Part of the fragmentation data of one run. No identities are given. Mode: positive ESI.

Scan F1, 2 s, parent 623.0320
186.968;752
212.913;1307
244.010;1469
245.935;2812
254.923;1755
269.936;1326
274.931;1469
289.944;985
290.925;1576
329.962;770
331.955;1469
333.948;1648
351.953;1147
353.959;1415
354.943;2060
371.973;1111
391.979;1290
393.969;3959
413.974;1683
414.958;967
415.974;1290
455.989;1648
475.998;1254
477.982;2920
478.988;1021
540.006;8364
541.004;1683
558.011;3493
559.015;1827
616.156;1128
623.028;9999

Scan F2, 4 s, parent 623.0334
147.999;1081
204.974;1095
206.968;1020
227.992;1020
286.723;975
289.945;781
290.931;646
291.947;886
292.916;961
331.952;1381
351.961;1396
393.968;1216
413.983;1515
414.976;646
415.967;1081
416.963;766
455.995;1186
457.980;661
475.994;661
477.986;2041
479.004;721
519.998;1682
540.004;6680
541.010;795
558.016;3737
560.012;945
587.045;975
623.030;9999

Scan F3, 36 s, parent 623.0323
167.998;1534
228.143;1726
247.946;1679
268.983;1103
274.927;1294
287.943;1702
289.945;1055
331.955;1606
333.945;1294
339.974;1606
349.959;1079
351.958;1007
371.963;1366
393.967;4508
395.001;1007
395.972;1031
412.990;1606
413.984;2277
414.981;1942
415.974;2134
416.954;1223
455.996;3453
475.994;4436
476.983;1319
477.987;5778
479.002;2374
527.855;1631
538.951;2277
540.008;9999
541.010;1942
542.009;1918
558.013;5344
558.996;1127
603.020;1439
623.031;8969

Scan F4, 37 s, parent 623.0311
125.995;1462
204.970;988
208.966;2212
245.992;1245
268.913;1265
269.943;1739
288.934;1087
288.996;1383
289.942;1048
291.143;1502
329.956;1186
331.951;1957
333.958;850
349.959;850
351.967;1304
352.951;1482
393.971;2114
412.077;1344
413.974;1521
415.969;2193
433.995;928
434.988;1245
455.993;1719
475.999;1106
477.986;3260
478.991;968
520.005;949
540.004;7708
541.010;1581
558.007;2687
623.033;9999

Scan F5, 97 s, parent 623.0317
186.969;1178
204.971;1136
228.963;1384
230.922;1570
246.932;1405
270.807;1157
289.943;1157
290.932;1260
311.004;1632
331.959;2211
333.952;1239
351.960;2975
353.967;1921
391.977;1673
393.972;3057
395.007;1178
412.003;1880
413.978;2975
415.976;1673
455.984;3842
475.992;1715
477.990;4069
479.008;1715
518.208;1136
523.989;1611
540.006;9130
540.081;1198
541.006;2975
558.020;3284
560.011;1157
616.457;1281
617.415;1219
619.357;1405
620.600;1239
620.714;1136
623.031;9999

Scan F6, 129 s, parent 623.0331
110.876;1179
125.994;903
164.987;1133
190.969;979
191.965;1363
270.035;858
282.949;934
285.969;858
286.935;1041
289.936;979
311.949;1011
331.964;1515
333.948;1133
337.968;842
352.027;949
352.943;949
356.750;903
362.911;842
373.966;842
393.976;1821
394.975;1056
395.965;1255
415.965;1302
432.169;903
432.756;949
475.997;2433
477.990;3062
478.987;2190
533.813;903
540.006;9999
540.082;1056
541.012;1179
558.014;3155
559.019;1347
621.381;995
623.031;7560

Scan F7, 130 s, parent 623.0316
99.992;1494
103.013;1902
121.002;1521
123.992;1440
124.010;2201
165.025;1711
178.821;1576
197.228;1738
206.979;1576
207.988;1684
229.954;2254
241.780;1629
243.945;1521
247.941;1494
269.934;1656
290.922;1494
330.945;1820
331.954;3965
332.942;1738
351.997;1494
381.766;1928
393.969;2500
414.951;1656
415.967;1955
416.976;1467
422.194;1494
475.991;1875
476.998;1521
477.990;4754
540.003;9999
541.062;1766
558.017;4129
558.254;1875
559.029;1983
602.034;1549
623.029;9644

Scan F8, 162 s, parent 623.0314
127.984;1896
146.023;2078
245.936;1590
247.898;1773
248.985;1620
268.980;1651
269.940;1773
271.007;1590
286.141;1590
291.940;3210
292.926;1590
305.048;1835
331.952;3058
332.999;1712
333.955;1804
341.045;2078
351.958;2599
409.123;1681
411.987;2048
415.967;3271
415.994;2048
417.007;1742
455.987;3089
457.986;2384
475.997;3791
476.992;1620
477.986;4403
478.096;2232
483.986;1620
485.242;1712
526.263;1773
540.006;9568
541.007;3454
558.020;6086
613.657;1620
623.034;9999

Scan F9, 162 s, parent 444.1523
118.084;832
144.083;1080
183.056;657
186.162;584
210.876;715
213.107;365
217.084;759
218.148;642
226.067;380
229.105;511
233.070;9999
234.069;2905
235.066;876
235.769;846
241.193;598
242.160;467
245.042;598
245.108;817
256.140;671
279.934;467
280.920;394
282.054;627
283.966;613
291.944;482
300.218;511
314.093;803
318.871;978
322.162;978
332.922;453
333.028;555
353.215;394
362.181;876
366.259;423
406.043;525

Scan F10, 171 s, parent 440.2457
82.054;630
94.045;699
143.085;808
155.082;630
175.121;931
187.107;781
196.096;822
200.139;657
201.124;781
210.065;740
212.887;767
213.129;753
215.146;986
220.152;795
227.104;904
228.133;767
233.068;9999
233.111;876
234.070;1521
234.126;630
239.086;931
240.135;644
246.111;931
248.136;644
250.115;630
265.974;1000
272.170;712
277.127;671
282.147;644
292.120;767
327.137;753
338.945;753
366.963;876
378.441;876
420.207;835
424.223;657

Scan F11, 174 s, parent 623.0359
168.171;790
183.956;877
187.954;907
233.064;980
233.124;848
246.982;951
256.105;819
257.016;790
268.122;819
270.029;980
286.131;1302
310.990;848
322.098;877
330.024;1375
331.957;863
338.949;907
349.977;965
351.962;965
374.027;863
393.972;2909
413.971;790
415.971;1769
422.914;951
434.147;965
456.209;1448
459.998;1360
475.998;1331
477.998;2530
512.878;863
540.005;9999
541.014;1067
544.541;848
558.021;2807
618.789;980
621.304;892
623.031;7529

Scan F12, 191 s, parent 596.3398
136.078;1118
138.093;1178
155.082;5468
156.085;1341
183.112;1971
199.049;1057
200.141;2276
201.144;1036
202.141;1057
203.100;1402
215.136;1057
226.160;3354
227.157;2500
246.910;1178
254.149;9999
254.190;1158
255.159;1463
308.157;1402
338.188;1240
364.193;1178
364.219;1077
369.213;4084
370.220;3088
382.208;1057
398.166;1036
410.183;1463
410.940;1178
415.142;1219
436.250;1950
453.333;1036
463.265;1280
464.257;1708
467.945;1240
534.324;1260
575.243;1199
596.339;1077

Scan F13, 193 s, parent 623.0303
86.093;1661
140.067;1804
153.067;2177
155.063;1747
182.046;1776
186.122;1690
201.127;1661
228.103;1661
230.144;1633
244.134;1604
248.923;1747
252.106;1947
271.010;1861
282.100;1633
300.080;2205
343.174;1633
351.961;2464
352.994;1833
386.785;1690
388.213;2091
391.969;1861
393.974;3523
413.866;1633
414.206;1661
415.970;3751
431.959;1918
433.977;1861
455.990;3523
456.831;1690
475.992;3637
477.986;4612
480.162;1633
540.008;6561
554.489;1661
558.014;2406
623.030;9999

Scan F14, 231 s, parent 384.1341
96.994;1442
119.070;1194
120.079;1261
130.997;1216
145.046;991
157.044;1418
172.112;1239
178.954;1261
185.106;1239
193.076;1442
199.128;1284
202.166;1036
206.999;1149
209.015;1036
211.089;3986
212.090;2004
223.085;9999
224.096;3039
225.084;1373
229.920;1418
247.094;1914
257.028;1373
265.054;1261
273.023;1351
274.098;923
284.931;1014
313.205;1351
326.102;1036
353.278;1149
359.096;1081
366.134;1869
369.076;2455
369.156;1532
371.098;1329
381.127;1329
384.139;991

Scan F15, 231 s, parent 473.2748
85.038;1099
90.910;967
120.082;1164
131.067;1318
147.076;1406
152.124;1186
158.100;1120
166.107;967
170.094;1450
197.133;1406
204.923;1099
217.130;2790
218.139;2087
223.144;1055
229.154;9999
230.160;2329
245.125;989
246.132;1055
247.091;1120
253.969;1099
254.114;1406
283.099;1384
284.117;989
297.077;1472
315.980;1120
317.002;1340
334.982;1099
355.061;1142
359.191;1055
369.186;1033
370.081;1384
376.217;1077
380.090;923
413.248;1164
431.104;1099
435.067;1055

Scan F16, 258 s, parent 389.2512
102.089;1000
131.002;1070
141.069;1675
149.020;2395
150.176;976
154.005;1209
160.048;1442
183.067;1651
184.131;1698
193.079;1279
194.019;1070
206.077;1070
212.072;1000
221.132;1209
225.039;1349
227.174;1349
228.142;1209
256.974;1093
283.993;1418
289.111;1070
295.070;1302
298.041;1349
299.020;1139
299.993;1279
302.789;1093
316.010;1047
316.351;1163
317.041;1139
318.014;1605
331.209;1372
336.027;1302
354.987;1070
377.123;1163
384.158;1093
387.188;1070
389.248;9999

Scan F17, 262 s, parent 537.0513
54.962;1432
112.916;917
165.081;1208
184.066;1052
186.121;962
193.137;1029
206.070;5746
207.076;1119
208.062;1343
227.177;1186
234.138;917
239.138;1410
250.043;1252
268.867;962
277.993;1276
288.965;1633
295.070;1163
296.003;917
297.965;1252
311.175;939
311.980;1410
312.023;1119
312.063;1074
312.987;917
313.979;9999
314.979;3132
315.977;3781
316.978;2707
317.172;984
318.001;1096
325.155;1477
331.989;917
333.976;1633
352.165;1052
393.223;1208
471.295;1096

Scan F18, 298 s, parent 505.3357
107.087;1859
125.097;1413
128.004;1204
129.099;1256
135.027;1283
139.046;1308
159.018;1204
171.120;1859
176.928;1283
178.011;1361
204.996;1361
213.084;1859
221.129;1335
223.061;1780
228.984;1388
260.899;1230
277.899;1439
280.193;1125
283.156;1099
284.096;1178
308.897;1099
309.138;1675
324.102;1125
329.103;1125
331.227;1256
335.040;1125
336.664;1544
339.219;1597
342.993;1492
353.969;1178
373.204;1256
377.085;2408
379.966;1413
413.078;1727
470.321;1388
505.337;9999

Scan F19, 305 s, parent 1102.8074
138.914;1006
194.080;1315
357.182;739
385.172;760
406.102;986
409.020;1150
409.096;945
464.292;1376
480.938;1027
482.944;1088
498.951;862
505.535;1027
540.919;1766
541.918;1725
542.668;801
542.914;1047
544.276;945
560.892;4599
561.160;862
561.693;862
562.841;862
562.895;9999
563.739;1067
563.899;5790
564.893;6118
565.897;3388
566.930;883
580.909;1848
737.804;1027
749.872;1088
856.957;1047
926.744;821
934.901;945
1032.990;924
1043.758;1047
1083.837;760

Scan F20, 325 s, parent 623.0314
142.945;1969
153.042;2796
167.936;2482
187.026;2482
206.051;2362
225.929;1969
226.770;2323
226.913;1929
233.078;2559
253.994;2285
285.953;1929
287.953;2086
297.095;2086
312.928;2205
329.951;1969
349.979;2402
393.967;3544
411.105;2205
415.987;2166
421.884;2205
430.947;2205
435.971;2205
455.991;5906
457.981;2323
464.965;2756
476.033;2402
476.992;2086
477.990;6181
479.997;2086
496.002;2482
496.986;1969
510.153;2402
540.004;8503
558.013;5473
559.019;2716
623.030;9999

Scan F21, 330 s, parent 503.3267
69.999;628
87.092;589
106.110;589
128.953;541
159.072;715
162.056;541
172.075;473
182.949;377
202.115;541
202.217;560
212.918;444
223.088;386
238.935;531
242.149;580
243.157;502
244.169;9999
245.175;3120
246.174;570
260.166;7128
261.168;1082
282.143;435
291.859;415
294.889;454
302.993;522
304.118;531
316.019;551
316.974;425
343.966;386
355.193;454
364.177;483
379.025;599
409.160;444
409.225;483
410.170;860
413.305;483
439.798;570

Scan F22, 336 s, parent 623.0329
158.112;1823
179.105;1408
219.945;1823
227.123;1519
243.110;1768
248.960;2016
274.934;1408
287.945;1768
289.943;1519
315.743;1546
331.956;3011
351.962;2099
352.021;1933
352.940;1381
355.276;1712
373.962;1408
381.184;1436
385.223;1436
393.967;2540
409.159;3341
413.931;1573
415.978;2706
425.152;1712
456.992;1436
477.988;1436
508.040;1519
540.002;8535
541.497;1491
544.712;1684
558.018;5301
608.874;1408
610.789;1573
620.658;1905
621.415;9999
621.504;1629
623.035;9336

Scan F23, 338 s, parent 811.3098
201.077;205
404.054;252
409.161;851
410.165;232
415.226;302
423.224;201
425.136;9999
425.212;275
425.747;232
426.139;2357
427.140;1069
428.134;213
447.254;201
480.127;217
600.185;256
721.001;205

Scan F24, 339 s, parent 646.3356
147.081;660
159.061;526
178.059;608
186.094;876
197.083;567
208.076;598
213.122;721
216.117;1299
227.099;474
256.172;1185
257.102;588
258.193;773
259.136;423
259.188;567
260.166;9999
261.098;433
261.169;3464
262.170;577
263.975;505
276.889;423
354.430;433
355.130;495
356.228;567
361.984;402
377.093;536
382.182;485
409.162;2505
410.174;670
495.086;412
511.227;453
514.861;588
523.112;526
527.211;608
536.016;495
553.165;392
579.025;412

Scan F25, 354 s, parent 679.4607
149.009;1227
159.101;1049
160.046;1673
169.023;669
176.038;937
178.051;1183
204.133;1540
247.051;1071
260.161;1517
262.134;893
279.084;1428
315.137;580
355.160;1094
391.184;692
402.877;1161
409.167;1138
437.189;1205
453.181;804
453.219;603
463.244;1094
471.279;580
478.866;781
483.072;915
499.213;893
502.042;1161
551.059;648
558.212;848
561.142;759
588.212;1071
617.163;558
622.047;536
647.321;804
661.094;804
664.195;536
679.467;9999

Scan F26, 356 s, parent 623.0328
149.012;2075
161.081;1541
164.931;1761
190.223;1824
202.121;1950
214.270;1510
227.993;1667
245.942;1667
245.983;1604
265.058;2107
266.928;1793
267.930;1510
282.294;1886
290.931;2014
304.233;1886
311.944;1510
334.935;2075
338.872;1541
353.948;2956
371.221;1950
373.208;1635
385.016;1730
393.975;2326
413.971;3617
414.065;1541
415.978;1667
434.719;1510
455.988;2799
458.077;2014
476.009;1761
477.988;5944
478.055;1667
527.773;1635
540.007;9999
558.029;3460
623.030;9306

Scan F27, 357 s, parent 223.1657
87.118;1064
90.902;835
106.032;1337
107.052;1044
120.090;1169
120.910;939
121.044;1148
125.041;877
128.044;1169
128.062;1357
131.006;1127
133.000;1106
144.970;1148
149.016;1399
153.043;1252
160.033;773
170.056;1294
171.062;939
176.864;584
179.060;9999
180.059;1294
184.063;814
196.230;501
197.071;1232
199.782;480
207.051;1002
207.088;1754

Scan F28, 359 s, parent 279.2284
84.083;1003
87.079;782
109.995;1293
117.049;799
128.051;833
134.098;1361
144.051;1837
146.061;1157
155.087;782
160.040;748
162.059;1786
167.075;1003
176.070;1258
178.045;901
180.088;901
183.068;1769
184.082;816
185.926;765
189.073;833
196.075;9999
196.108;1258
197.080;3589
199.063;731
206.936;850
210.088;1241
211.101;748
222.086;952
223.165;952
224.070;1394
225.079;3606
232.111;816
234.083;1037
238.091;952
239.104;714
239.125;884
262.819;952

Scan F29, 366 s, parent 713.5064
137.074;327
137.913;451
168.906;432
180.192;457
183.021;296
185.206;352
240.847;327
243.058;339
245.948;290
264.973;284
280.263;296
281.275;315
282.278;2815
283.290;457
284.690;339
293.177;302
297.293;747
298.296;500
299.226;426
299.305;9999
299.345;975
300.310;2130
300.369;339
301.310;383
309.193;302
311.263;463
345.142;315
374.833;370
437.193;722
455.255;302
479.078;364
480.305;321
490.206;339
523.224;296
575.502;296
599.157;370

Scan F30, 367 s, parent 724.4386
199.858;392
229.149;392
294.269;892
294.319;366
295.288;446
307.232;437
308.205;348
311.235;535
311.304;2693
312.084;624
312.193;794
312.304;392
313.356;482
321.078;428
352.124;339
356.930;562
401.086;419
409.397;384
436.107;401
436.938;580
437.109;366
437.192;9999
437.283;330
438.193;2783
438.352;392
439.206;401
442.010;642
450.999;410
453.032;410
453.150;366
570.081;392
575.314;464
598.563;366
606.962;401
665.208;348
710.979;392

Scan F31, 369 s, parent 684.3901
106.052;1014
227.198;587
267.112;601
268.171;1669
268.998;761
269.184;801
270.186;9999
270.915;748
271.190;1922
272.196;681
272.737;614
282.147;774
315.172;734
318.860;814
385.028;574
396.878;534
405.906;574
436.133;547
437.195;4553
438.196;1736
440.236;975
451.185;521
454.052;534
458.162;614
480.951;574
511.128;721
513.045;601
517.213;748
547.179;521
551.045;668
575.071;614
584.212;707
595.344;734
612.658;681
618.977;547
664.323;668

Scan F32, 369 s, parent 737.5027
146.027;1063
174.874;1200
184.080;787
196.074;1359
197.164;906
282.805;1260
286.182;1142
323.306;1004
325.220;1083
383.263;866
399.786;1161
401.063;807
409.165;866
424.284;906
429.945;846
437.194;9999
437.250;1102
438.197;3032
439.183;1181
440.858;1299
443.965;886
453.168;807
461.248;846
475.236;1043
479.305;1122
528.733;1260
543.252;964
579.178;1043
601.535;964
607.610;1555
644.012;1299
666.225;1102
676.382;787
691.436;964
695.037;1043
737.506;8583

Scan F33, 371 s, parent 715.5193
96.088;1468
104.955;1446
117.093;1277
165.018;1191
173.018;1149
175.137;1106
200.052;1213
228.257;1191
268.799;1213
282.278;2085
283.282;2276
284.288;1277
298.292;1106
299.305;9999
299.354;1021
300.307;2213
304.195;1000
314.791;1595
377.981;1149
392.207;1234
413.264;1000
417.226;1085
418.018;1319
422.848;1085
437.190;2744
438.207;1000
442.905;1085
454.171;1106
504.106;1042
571.468;1021
575.501;1660
577.519;5043
577.639;979
621.273;1064
638.229;1234
658.439;1085

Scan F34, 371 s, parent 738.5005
115.032;1071
120.965;1006
151.001;1199
171.096;1113
173.997;1306
235.284;1328
239.227;985
258.823;942
275.208;942
292.219;964
303.890;1028
323.304;2185
324.142;1306
324.303;921
335.047;1028
352.893;1006
373.216;1006
415.210;1006
437.195;9999
438.195;2056
440.201;1028
453.172;899
481.025;985
504.887;964
516.192;1413
532.964;964
549.413;1178
565.142;1520
611.060;1178
615.490;1113
619.130;1306
644.013;1435
649.938;921
664.871;1199
736.498;985
738.507;2697

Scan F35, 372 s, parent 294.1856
99.086;1420
147.062;731
157.067;1294
157.089;1252
159.070;4196
160.073;1086
161.073;1190
167.074;960
168.084;835
172.075;1816
183.067;1273
184.077;9999
185.080;2964
186.095;856
189.193;1044
190.108;1002
195.068;981
195.092;1378
196.071;1963
196.132;877
197.078;1337
198.094;751
209.087;1064
210.088;4445
211.099;1044
212.110;835
213.136;564
224.108;5117
225.064;1440
225.114;3464
235.122;1232
248.101;1023
250.959;1148
254.156;1337
292.338;689
294.186;1523

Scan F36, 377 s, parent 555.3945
61.030;514
172.078;466
177.084;545
177.187;403
186.092;356
190.769;522
225.072;411
237.815;411
245.120;324
259.725;427
261.121;458
270.088;387
270.184;2237
270.219;569
271.190;948
272.200;5834
275.274;356
284.201;9999
285.039;308
285.205;2442
285.240;387
286.206;419
288.195;3613
289.194;656
289.246;569
296.040;324
300.203;340
375.211;356
378.944;340
389.001;419
395.339;514
403.918;316
406.403;324
413.980;403
437.196;348
523.198;364

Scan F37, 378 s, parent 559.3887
72.919;663
120.081;771
133.064;695
159.066;911
175.079;710
179.034;864
185.959;911
191.120;695
224.095;833
242.968;695
243.142;911
270.185;2671
271.192;1219
272.200;8163
272.269;1034
273.205;1142
274.202;864
281.786;663
286.212;710
288.194;9999
288.243;771
289.197;3535
290.224;695
292.166;1219
294.190;741
298.927;771
368.267;710
382.093;957
386.907;1049
390.190;957
401.202;771
410.155;695
433.290;710
460.309;879
472.142;695
532.208;1019

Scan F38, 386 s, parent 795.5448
115.955;1293
117.092;1478
160.108;1409
177.124;947
360.945;993
367.256;878
372.206;1085
399.142;1616
438.191;947
453.189;1362
496.069;878
506.425;1063
563.518;762
567.138;1131
573.551;785
589.673;762
593.372;1201
606.557;1063
615.978;1063
626.954;993
651.702;1063
687.980;901
697.077;901
700.971;739
701.998;901
703.895;901
708.480;1271
714.530;785
736.520;1085
752.030;739
752.957;878
759.023;1108
780.638;762
792.781;1478
793.033;878
795.545;9999

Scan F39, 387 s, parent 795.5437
82.945;883
114.079;1165
130.999;921
132.151;1071
145.097;977
184.069;1053
197.155;1222
216.867;1071
262.227;865
308.859;789
343.093;996
353.159;1015
371.152;808
383.259;846
391.039;1109
399.004;695
437.176;1354
478.304;752
488.044;1241
499.248;808
538.103;846
574.785;714
605.554;827
679.342;902
685.355;1128
689.065;808
690.151;808
707.021;733
714.961;808
725.567;714
739.004;940
749.486;1260
752.041;865
766.424;940
788.885;883
795.542;9999

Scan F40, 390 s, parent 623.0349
134.979;1287
167.936;1196
172.034;1656
243.216;1471
251.977;1380
255.152;1471
268.998;1471
289.910;1196
293.008;1357
323.273;1541
325.145;1471
331.955;1173
332.945;2323
386.883;1219
389.182;1402
393.972;1839
394.968;1770
413.983;2115
416.971;1287
432.984;1173
439.415;1219
455.931;1448
456.984;1196
458.026;1241
471.780;1310
477.991;3150
496.331;1541
539.912;1471
540.003;7911
540.077;1425
550.154;1196
564.453;1425
602.867;1633
621.180;1518
621.412;1173
623.032;9999

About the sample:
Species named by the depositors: Homo sapiens
Acquired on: maXis
Preparation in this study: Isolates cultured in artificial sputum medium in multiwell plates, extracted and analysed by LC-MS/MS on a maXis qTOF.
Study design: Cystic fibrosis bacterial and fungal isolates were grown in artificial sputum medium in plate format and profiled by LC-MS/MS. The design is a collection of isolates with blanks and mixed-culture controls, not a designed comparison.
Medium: artificial sputum medium
Material: culture
Data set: CF Strains ASM Media
Keywords: Cystic Fibrosis, isolates, pathogen
